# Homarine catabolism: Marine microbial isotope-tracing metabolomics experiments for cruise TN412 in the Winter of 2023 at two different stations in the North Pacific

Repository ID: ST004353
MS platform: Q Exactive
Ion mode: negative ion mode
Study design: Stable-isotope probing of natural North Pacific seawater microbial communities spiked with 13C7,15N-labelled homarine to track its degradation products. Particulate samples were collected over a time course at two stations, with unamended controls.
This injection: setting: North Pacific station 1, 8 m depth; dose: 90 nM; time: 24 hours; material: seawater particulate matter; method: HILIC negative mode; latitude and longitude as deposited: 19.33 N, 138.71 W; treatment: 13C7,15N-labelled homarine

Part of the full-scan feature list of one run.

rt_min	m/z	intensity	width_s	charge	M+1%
0.71	88.987	5.0e4	18	-	-
0.71	121.040	4.3e4	10	-	-
0.73	132.056	2.2e5	6	-	-
0.73	105.045	1.7e5	12	-	-
0.73	120.056	1.4e5	8	-	-
0.73	147.067	5.8e4	14	-	-
0.74	82.040	2.1e5	5	-	-
0.74	150.066	9.3e4	15	-	-
0.74	133.051	9.1e4	7	-	-
0.74	65.997	8.5e4	5	-	-
0.74	186.078	6.3e4	13	-	-
0.79	118.926	5.2e4	53	-	-
0.81	61.006	4.4e4	9	-	-
0.82	61.004	7.1e4	23	-	-
0.82	157.011	3.7e4	13	-	-
0.84	115.039	4.4e4	17	-	-
0.84	222.970	3.6e4	12	-	-
0.84	61.010	3.5e4	10	-	-
0.84	82.960	3.2e4	10	-	-
0.84	227.059	3.2e4	12	-	-
0.85	92.024	2.0e5	7	-	-
0.85	105.045	1.7e5	6	-	-
0.85	81.045	1.4e5	4	-	-
0.85	163.062	1.3e5	6	-	-
0.85	121.051	1.2e5	13	-	-
0.85	95.024	1.1e5	5	-	-
0.85	148.051	9.2e4	5	-	-
0.85	145.970	4.7e4	40	-	-
0.85	178.903	3.3e4	13	-	-
0.87	87.019	4.7e4	6	-	-
0.87	283.629	4.4e4	32	-	-
0.88	107.024	5.6e4	11	-	-
0.88	124.032	2.6e4	10	-	-
0.91	129.055	3.7e4	9	-	-
0.91	227.202	3.0e4	8	-	-
0.93	339.905	4.2e4	14	-	-
0.96	151.039	3.2e4	16	-	-
0.96	239.107	2.4e4	10	-	-
0.98	559.815	5.3e4	15	-	-
1.01	408.855	5.4e4	7	-	-
